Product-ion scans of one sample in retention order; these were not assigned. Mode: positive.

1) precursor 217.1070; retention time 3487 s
strong (>30%): 95.0480
medium (5-30%): 76.9840 105.0150 140.9810
weak (<5%): 93.0740 107.1150 119.1151 135.0000 145.0520 158.9890 161.1311 163.0230 201.0511 203.1931

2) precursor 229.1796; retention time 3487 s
strong (>30%): 68.9910 100.1060 108.0451
medium (5-30%): 54.9450 57.0060 71.0870 83.1171 88.0001 101.0340 104.9960 109.1410 114.1210 115.0720 151.0481

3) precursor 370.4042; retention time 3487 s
strong (>30%): 149.0490 150.0130 166.9790 168.0540 300.0470
medium (5-30%): 73.0370 91.0590 225.0801 225.9900 281.0070 282.0460 298.2661 298.9860 328.1200

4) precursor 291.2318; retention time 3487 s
strong (>30%): 56.9870 83.0731 161.0841
medium (5-30%): 59.0030 70.9870 95.0781 97.1290 99.0650 120.9201 146.9860 196.9381 235.0421 245.0700 273.0390

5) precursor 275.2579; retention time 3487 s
strong (>30%): 56.9601 87.0670 105.0531 121.0401 123.0760 133.0360 147.1590 148.9830 161.0550 173.2210 176.9891 215.1251 218.8760 257.2110

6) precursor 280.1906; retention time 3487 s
strong (>30%): 149.0240 149.9671
medium (5-30%): 56.9480 58.9330 101.0180 113.1271 207.0690
weak (<5%): 83.9940 87.1090 87.9400 105.0671 122.1291 141.9330 220.7961

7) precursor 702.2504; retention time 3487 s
strong (>30%): 91.0240 148.8670 169.1560 220.9021 225.9300 226.9230 239.1621 239.9960 295.9640 299.0440 301.1990 572.6650 595.7580 672.2580

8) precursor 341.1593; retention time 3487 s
strong (>30%): 73.0230 90.9880 99.0930 99.9460 325.9270
medium (5-30%): 54.9800 71.0070 73.9800 80.9401 92.0251 140.8740 269.8990
weak (<5%): 85.0711 226.0601

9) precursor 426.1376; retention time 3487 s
strong (>30%): 203.0570
medium (5-30%): 56.9800 70.9950 121.1161 139.1210 185.0780
weak (<5%): 81.0720 97.0670 149.1180 167.0040

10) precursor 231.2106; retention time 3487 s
strong (>30%): 54.9660 56.9470 88.0361 95.0801 101.0821 119.1020 121.0810 123.1661 147.1430 149.0940 159.1341 175.0060 202.9010 213.1270

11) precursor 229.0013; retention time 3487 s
strong (>30%): 54.9670 100.0361 101.1080 114.9950 147.9380 184.0310 201.9700
medium (5-30%): 69.0920 70.0560 88.0141 89.0470 114.0640 158.9981 211.9410

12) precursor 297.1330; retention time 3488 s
strong (>30%): 227.0730
medium (5-30%): 56.9460 68.9620 71.0270 72.9780 81.0461 91.0561 93.0331 97.0710 225.0320 225.9280 229.0600 281.0840 282.8950

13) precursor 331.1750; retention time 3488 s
strong (>30%): 98.9540
medium (5-30%): 54.9660 70.9481 73.0210 91.0620 149.0561 176.9920 215.0700 228.8870 271.0421
weak (<5%): 91.9220 117.0340 174.8770 285.3580

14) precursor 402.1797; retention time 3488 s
strong (>30%): 71.0580 148.9200 224.0820 227.0300 227.9260 297.0500 298.0280 300.1310 302.0040
medium (5-30%): 56.9070 225.9640 240.2921 241.1231 295.1320

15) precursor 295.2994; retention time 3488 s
strong (>30%): 225.0401
medium (5-30%): 73.0390 91.0591 226.9550

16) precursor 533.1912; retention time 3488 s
strong (>30%): 149.0950 167.0440 221.0860 224.9851 239.0450 240.0280 299.0431
medium (5-30%): 150.1370 168.0780 221.9341 226.0400 226.9480 282.0140 300.0880

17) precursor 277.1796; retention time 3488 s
strong (>30%): 54.9820 56.9580 57.9450 59.9670 69.0171 160.1081 171.0650 180.1321 222.0951 234.1290 235.1620 236.0520 261.0470 266.9541

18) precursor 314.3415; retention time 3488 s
strong (>30%): 54.9051 81.0920 91.0230 92.0461 149.0480 150.0060 225.1190
medium (5-30%): 99.0150
weak (<5%): 56.9180 68.9830 79.0840 100.0500 153.0580 226.0451

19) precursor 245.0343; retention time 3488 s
strong (>30%): 56.9780 115.0070 224.0200
medium (5-30%): 58.9860 69.0100 95.0820 120.8980 140.1510 162.9480 173.0520 174.9550 187.2310 219.0160 229.1720

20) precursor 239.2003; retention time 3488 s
strong (>30%): 44.9281 73.0620 89.0380 91.0220 104.9840 221.0760
medium (5-30%): 56.9951 58.8880 66.9400 69.0220 94.9901 109.1140 123.0220 148.8700

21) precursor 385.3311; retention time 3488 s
strong (>30%): 221.0750 224.9960 238.9680
medium (5-30%): 73.0071 91.0110 98.9660 148.9191 160.0391 167.0300 227.0200 243.9940 295.1460 299.0100 313.0870

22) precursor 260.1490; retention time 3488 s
strong (>30%): 113.1070
medium (5-30%): 56.9280 69.0210 85.0591 94.1011 98.9810 111.1011 141.0230 159.8310 207.1940 213.8321
weak (<5%): 83.0281 218.9021 224.9400

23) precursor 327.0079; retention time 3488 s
strong (>30%): 221.1651 225.0740 239.0700
medium (5-30%): 57.0350 73.0660 91.0890 98.9570 163.9230 226.9791 232.8480 233.9571
weak (<5%): 149.0490 234.2900 251.0490

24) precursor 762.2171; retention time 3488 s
strong (>30%): 90.9230 241.0060 285.1790 300.2220 301.0601 302.0660 355.1041 359.0860 359.9670 360.9120 363.0470 417.7490 594.8590 624.4430

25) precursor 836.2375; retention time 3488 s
strong (>30%): 286.9620 357.0531
medium (5-30%): 123.9300 124.9721 164.0591 285.2340 285.7010 357.4110 358.9490 374.9641 529.9490 603.9820 628.6581 630.7940

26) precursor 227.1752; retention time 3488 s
strong (>30%): 54.9131 83.0861
medium (5-30%): 72.9980
weak (<5%): 84.8801

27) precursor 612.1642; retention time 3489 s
strong (>30%): 355.0520 356.0261 357.1330
medium (5-30%): 72.8961 91.0731 221.1121 223.0340 238.8451 241.0630 284.7370 287.1350 299.1710 416.9440 420.8860

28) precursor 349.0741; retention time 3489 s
strong (>30%): 56.9370 147.1510
medium (5-30%): 58.9450 91.0670 95.1041 97.0611 99.0230 99.9800 119.1431 123.1131 148.9861 162.8121 228.9830 330.7001

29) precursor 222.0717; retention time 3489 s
strong (>30%): 73.0191 74.0410 91.0760 92.0120 204.1020
medium (5-30%): 75.0300 85.9091 86.9850 93.0110 140.0600 161.9861 166.0330 180.1691 207.9960

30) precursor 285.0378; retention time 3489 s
strong (>30%): 56.9940 98.9120 142.0400 144.0061 159.9491 160.8620 215.9111 268.9640
medium (5-30%): 54.9090 62.9400 88.0630 131.9180 143.0400 170.0400

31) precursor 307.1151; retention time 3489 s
strong (>30%): 59.0420 120.9710 213.0891 307.1190
medium (5-30%): 56.9750 81.0021 90.9320 97.1170 99.9581 109.0131 163.0301 200.9541 251.1231 271.2110

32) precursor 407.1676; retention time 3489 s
strong (>30%): 149.0960 184.9300 210.0460 216.2770 259.2580 269.2141 276.9190 286.7791 299.9531 333.2090 343.1330 345.9770 359.1180 389.0350

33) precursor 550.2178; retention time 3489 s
strong (>30%): 149.0200 221.1701 221.9830 223.0880 225.0461 227.0441 239.0920 240.1060 241.0950 242.0261 297.1041 300.0120 300.9150 372.0750

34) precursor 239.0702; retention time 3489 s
strong (>30%): 73.0080 88.9741 91.0950 104.9970 221.0750
medium (5-30%): 56.9440 70.9890 95.0200 109.1201 123.0770 133.1110 149.0721 183.1780 193.0480

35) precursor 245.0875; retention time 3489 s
strong (>30%): 145.0130 160.9540 162.9561 216.9910 222.0750 245.0871
medium (5-30%): 54.9550 82.9871 84.0790 86.1230 99.0260 178.9570 204.0050 214.9711

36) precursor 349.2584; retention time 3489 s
strong (>30%): 56.9971 147.0260 149.0121 229.0420
medium (5-30%): 85.1041 119.0080 153.0891 200.8010 228.0390 255.0731 261.0950 264.7920 270.8640 271.9200

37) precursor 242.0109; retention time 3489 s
strong (>30%): 80.9980 86.0610 109.0331 126.1241 157.9790 214.1610 216.0211
medium (5-30%): 56.9500 69.1010 83.0560 141.9291 195.9130 198.9280 224.1240

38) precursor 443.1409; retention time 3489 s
strong (>30%): 203.1091
medium (5-30%): 56.9570 71.0770 139.1140 185.0361
weak (<5%): 121.0300 148.9650 167.0890 220.9890 222.0130 239.0660 240.0670

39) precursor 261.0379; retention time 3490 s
strong (>30%): 148.9381 159.9800 216.0921 219.2630 243.2091
medium (5-30%): 56.9290 97.0841 121.1350 123.1221 133.1360 145.0780 173.1811 214.9971 244.1340

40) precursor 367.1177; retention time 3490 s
strong (>30%): 101.0660
medium (5-30%): 58.9270 87.0181 173.1501 227.0101 244.1830 244.9310
weak (<5%): 101.9440 120.9501 195.2221 225.9730 262.9460 274.2480 344.0540

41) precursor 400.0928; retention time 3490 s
strong (>30%): 56.9460 83.0901 88.0130 98.9001 100.9781 110.8931 129.0520 147.0391 199.0650 200.2540 214.9491 258.8470 299.9921
medium (5-30%): 70.9440

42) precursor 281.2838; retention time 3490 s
strong (>30%): 56.9420 90.9610 151.0590 265.0880 266.9330
medium (5-30%): 68.9061 82.9820 85.0260 94.9950 97.0390 108.9540 137.1460 148.9920 150.0230

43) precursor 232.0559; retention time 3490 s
strong (>30%): 109.0051 204.0111
medium (5-30%): 68.8930 94.9301 96.9950 100.0880 121.0080 137.1340 147.1381 150.0281 151.0161 161.0750 214.0120 215.2490

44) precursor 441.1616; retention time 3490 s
strong (>30%): 99.0360 352.2070
weak (<5%): 210.0000 266.7720 314.9590 413.0521

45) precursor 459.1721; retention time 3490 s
strong (>30%): 148.9690 167.0940 221.0730 221.9970 225.0280 225.9280 239.0590 239.9680 299.0041 300.0280
medium (5-30%): 91.0530 149.9550 168.0390 226.2470

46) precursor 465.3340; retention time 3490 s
strong (>30%): 360.9311 362.0390 431.8890 432.2271
medium (5-30%): 74.0771 90.9120 91.9600 149.9270 224.0880 342.0421 343.9730 360.1141 361.4400 448.1350

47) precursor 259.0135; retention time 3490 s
strong (>30%): 54.9300 56.9390 81.0110 110.9560 129.0250 158.9130 175.0060 199.0280 215.0160
medium (5-30%): 121.0950 145.1500 146.9820 149.0620 241.0120

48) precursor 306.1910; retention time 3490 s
strong (>30%): 98.9980
medium (5-30%): 73.0881 164.1010 165.1850
weak (<5%): 54.9401 56.9430 80.9250 88.0480 135.9460 136.9030 143.0760 198.2200 258.0240 259.7841

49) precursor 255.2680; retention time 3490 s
strong (>30%): 54.9900 56.9901 68.9850 71.0431 83.0301 114.0400 125.1131 142.1121
medium (5-30%): 84.9861 109.0160 111.1530 149.1270 199.0370 237.1781

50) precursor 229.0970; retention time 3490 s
strong (>30%): 100.1050
medium (5-30%): 54.9390 69.0991 108.0721 114.0591 115.0841 150.9840
weak (<5%): 73.0250 87.9870 95.0580

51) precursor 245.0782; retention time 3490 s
strong (>30%): 144.9830 161.0290 162.9530 216.9940 222.0370
medium (5-30%): 55.0340 83.0150 83.9821 99.0040 132.9310 140.0910 178.8210 204.0060 219.0360

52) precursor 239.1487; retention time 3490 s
strong (>30%): 57.0150 58.9350 95.0970 237.1590
medium (5-30%): 83.0941 93.0280 105.0310 107.0430 109.1281 121.0771 132.9091 159.0741 179.1240 219.1061

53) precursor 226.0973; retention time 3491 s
strong (>30%): 54.9901 83.0480
medium (5-30%): 72.9980
weak (<5%): 84.9930 209.1310

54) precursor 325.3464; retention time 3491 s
strong (>30%): 56.9830 69.0500 71.1001 83.0340 84.9740 307.3441
medium (5-30%): 55.0501 59.0861 104.8721 122.9330 183.0641 188.8921 196.9721 227.1160

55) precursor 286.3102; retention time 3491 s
strong (>30%): 56.9600 84.9830 97.0470 160.8540 162.9880 216.9450 218.9701 225.9661
medium (5-30%): 83.0820 99.1190 110.9711 125.1570 233.0760 244.7520

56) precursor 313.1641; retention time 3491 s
strong (>30%): 54.9090 90.9810 92.0281 148.9710 149.9321 225.0750
medium (5-30%): 81.0080 99.1180
weak (<5%): 56.9140 111.1400 153.0651 225.9171

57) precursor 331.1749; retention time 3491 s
strong (>30%): 149.0190
medium (5-30%): 86.0640 98.9630 102.1300 110.9871 112.9301 222.9241 224.9500 229.7651 243.2130 313.8311
weak (<5%): 100.0071 229.0291 271.1980

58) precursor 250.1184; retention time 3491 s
strong (>30%): 56.9320 78.9760 80.9551 91.0301 101.0250 194.1810 204.0150 232.0591
medium (5-30%): 58.9320 88.0791 104.9600 161.2061 162.0910 226.7910

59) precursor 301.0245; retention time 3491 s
strong (>30%): 126.1320 241.9711 283.0140
medium (5-30%): 69.0050 95.0541 99.1240 113.0521 133.0330 173.0621 216.0220 227.0040 237.1740 254.9780 259.8490

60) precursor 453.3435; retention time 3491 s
strong (>30%): 257.0840 435.4500
medium (5-30%): 154.9491 227.2201 233.1621 309.0961 338.0830 340.3050 360.3140 390.0660 399.2620 417.1070 418.1320 425.2450

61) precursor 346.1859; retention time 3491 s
strong (>30%): 86.9321 99.1381 142.0671 175.0051 192.0600 199.1350
medium (5-30%): 90.9760 123.0140 141.0620 164.8921 257.1210 269.1250 271.2920 328.2641

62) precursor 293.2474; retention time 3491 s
strong (>30%): 101.0640
medium (5-30%): 56.9850 59.0350 71.0820 80.9840 85.0660 97.1041 111.0510 123.0421 134.9711 148.9940 237.0300
weak (<5%): 163.0701 197.1630

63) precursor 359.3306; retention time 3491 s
strong (>30%): 99.0571 100.1300
medium (5-30%): 54.9231 177.0910 269.0710 270.1211
weak (<5%): 56.9270 72.9970 85.0520 95.1191 149.0031 225.0481 226.1080 324.9931

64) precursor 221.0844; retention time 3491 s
strong (>30%): 148.9780
medium (5-30%): 72.9310 74.9890 91.0191 93.0680 177.0590 208.9610
weak (<5%): 44.9320 81.0520 92.0830 95.0601 109.1100 121.0630 205.0000

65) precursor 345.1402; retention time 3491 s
strong (>30%): 90.9960 221.9270
medium (5-30%): 72.9510 97.1261 107.0371 111.0090 161.0310 201.9141 203.1091 203.8801 204.1880 225.1620 327.0020 328.1571

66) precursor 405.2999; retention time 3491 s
strong (>30%): 56.9481 73.0671 148.9560 223.0321 224.9921 226.0110 227.0700 228.0951 240.0530 240.9991 297.0171 299.9700 301.9990
medium (5-30%): 222.0641

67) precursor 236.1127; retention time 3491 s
strong (>30%): 56.9451 95.0860 140.9560 180.1270 219.0450
medium (5-30%): 56.0110 57.9781 104.1400 105.0270 106.9960 133.1790 135.1210 158.9970 179.0590

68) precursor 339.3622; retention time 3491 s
strong (>30%): 56.9750 83.0310 85.0020 111.0500 321.1720
medium (5-30%): 59.0420 70.9560 72.9161 99.0230 141.0950 146.8920 184.0781 263.0330 293.0410

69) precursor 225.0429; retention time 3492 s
strong (>30%): 55.0101 83.0480
medium (5-30%): 73.0400 209.1190
weak (<5%): 56.9880 69.0331 84.9321 95.0330 97.1080 100.1040 107.0280 109.0990 121.0000 123.0630

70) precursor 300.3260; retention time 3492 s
strong (>30%): 55.0001 71.0980 83.0351 85.0960 89.0820 97.0131 109.1500 133.0390 282.0561
medium (5-30%): 68.9881 111.0691 123.1180 202.0190 283.9290

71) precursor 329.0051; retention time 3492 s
strong (>30%): 91.0021 98.9840 148.9650
medium (5-30%): 223.0670 241.0840 312.3651
weak (<5%): 176.9561 221.0721 226.8330 227.2220 238.9190 240.2880 285.0640 295.2940

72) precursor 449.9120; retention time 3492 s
strong (>30%): 98.8951 208.9570 210.0641 210.9050 320.8541 323.0820 354.9980
medium (5-30%): 211.2150 212.7931 321.2690 338.0650 346.1490 379.7031 395.3680

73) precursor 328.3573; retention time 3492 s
strong (>30%): 221.0721 239.0421
medium (5-30%): 90.9300 224.7890 225.0961
weak (<5%): 69.0090 71.0270 82.8931 99.0110 111.1200 215.0440 226.7611 232.9731 233.9231

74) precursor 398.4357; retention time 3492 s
strong (>30%): 56.9180 71.0751 85.0100 293.2951 352.0970
medium (5-30%): 73.9190 84.1080 86.9850 88.1151 102.1240 226.9940 256.9930 299.8640 320.6820

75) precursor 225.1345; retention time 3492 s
strong (>30%): 55.0041 81.1011 105.0461
medium (5-30%): 56.9811 68.9661 79.0390 95.0920 109.0520 146.9930 150.9660 196.9100 208.9630 211.0581
weak (<5%): 123.1380

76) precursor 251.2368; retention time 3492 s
strong (>30%): 59.0171 148.9660
medium (5-30%): 94.9481 98.9211 119.9810 152.9590
weak (<5%): 40.9281 77.0930 105.0601 174.9761 176.9420 191.0300 195.0790 233.0480

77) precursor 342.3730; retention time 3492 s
strong (>30%): 56.9730 71.0970 72.9620
medium (5-30%): 73.9240 90.9500 99.0351 100.0971 122.9160 209.0021 288.1771 289.2851 307.2780 325.1341 326.0220

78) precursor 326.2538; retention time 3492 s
strong (>30%): 56.9810 59.0240 71.1030 121.1620 183.0490
medium (5-30%): 85.0871 87.8840 95.0320 117.0780 137.1140 142.0720 165.0250 174.8831 280.0360

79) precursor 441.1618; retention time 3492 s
strong (>30%): 99.0850 353.0420
medium (5-30%): 84.0291 100.0481 102.1320 123.1171 216.0821 285.8300 302.0871 315.2080 353.9510 379.7440 385.4040 413.8690

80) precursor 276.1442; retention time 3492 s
strong (>30%): 99.0621 135.0690 204.0471 222.0040 258.1360
medium (5-30%): 56.9520 69.0561 93.0660 101.0671 170.1480 171.0950 183.0031 220.1050 258.8340

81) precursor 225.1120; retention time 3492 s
strong (>30%): 54.9631 81.0600 105.0650
medium (5-30%): 56.9720 69.0841 79.0301 95.0570 97.0770 109.0380 146.9850 197.0811 209.0430
weak (<5%): 99.0651 123.1250

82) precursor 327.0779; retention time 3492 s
strong (>30%): 98.9010 221.0130 225.1351 238.9770
medium (5-30%): 73.0170 90.9300 95.1231 96.9800 154.0241 174.9101 226.8700 234.0951 237.9111 238.2960

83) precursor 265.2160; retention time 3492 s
strong (>30%): 56.9820 68.9960 92.9720 94.9970 106.9250 121.0830 134.9180 137.1120 139.1530 149.0610 162.8530 177.1021 209.1801 247.2081

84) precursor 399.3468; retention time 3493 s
strong (>30%): 56.9280 70.9311 83.0750 84.9890 88.0621 101.0320 111.0380 129.0340 147.0911 198.8170 199.1490 200.1661 256.2560 258.7450

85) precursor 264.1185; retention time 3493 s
strong (>30%): 204.0931 222.0211
medium (5-30%): 100.9271 162.2050 207.9761 217.8910 218.2321 235.8531 246.9481 259.1870
weak (<5%): 59.0130 71.0600 99.0141 122.1651

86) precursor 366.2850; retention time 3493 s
strong (>30%): 56.9811 58.9471 101.1240
medium (5-30%): 69.9751 80.9760 85.0250 115.0360 117.1250 126.0931 137.9601 157.0890 207.0580 251.0240 270.2480

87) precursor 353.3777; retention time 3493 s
strong (>30%): 55.0230 56.9840 68.9381 71.0920 83.0811 97.0940 99.0560 100.0170 111.0850
medium (5-30%): 131.1391 133.0680 153.0961 268.0620 276.9450

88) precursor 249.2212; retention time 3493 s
strong (>30%): 56.9080 58.9370 118.0201 136.8980 160.9330 193.0540
medium (5-30%): 84.9760 85.9770 93.0431 95.0561 123.1621 160.0690 175.2210 231.2591

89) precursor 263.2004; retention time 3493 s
strong (>30%): 57.0261 83.0301 109.0971 121.0521 133.9580 144.9830 148.9510 161.0450 161.9231 163.1350 203.0441 207.0400 216.9760 218.9991

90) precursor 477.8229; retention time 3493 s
strong (>30%): 223.1450 224.8121 225.9141 227.9760 242.2021 296.0400 297.9411 298.9861 300.2900 301.0880 301.9110 314.8180 355.9770 372.1980

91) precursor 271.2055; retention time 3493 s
strong (>30%): 54.9770 81.0660 88.1180 97.0190 109.0990 129.8790 142.0440
medium (5-30%): 56.9560 70.9991 83.0250 85.0751 98.9940 175.0011 229.1470

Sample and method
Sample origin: Homo sapiens
MS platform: Orbitrap Eclipse
Method: MS/MS in quadrupole linear ion trap
Material: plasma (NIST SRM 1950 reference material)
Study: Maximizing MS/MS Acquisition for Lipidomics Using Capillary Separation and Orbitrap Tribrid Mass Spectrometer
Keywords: lipidomics, nanoLC, tribrid instrument
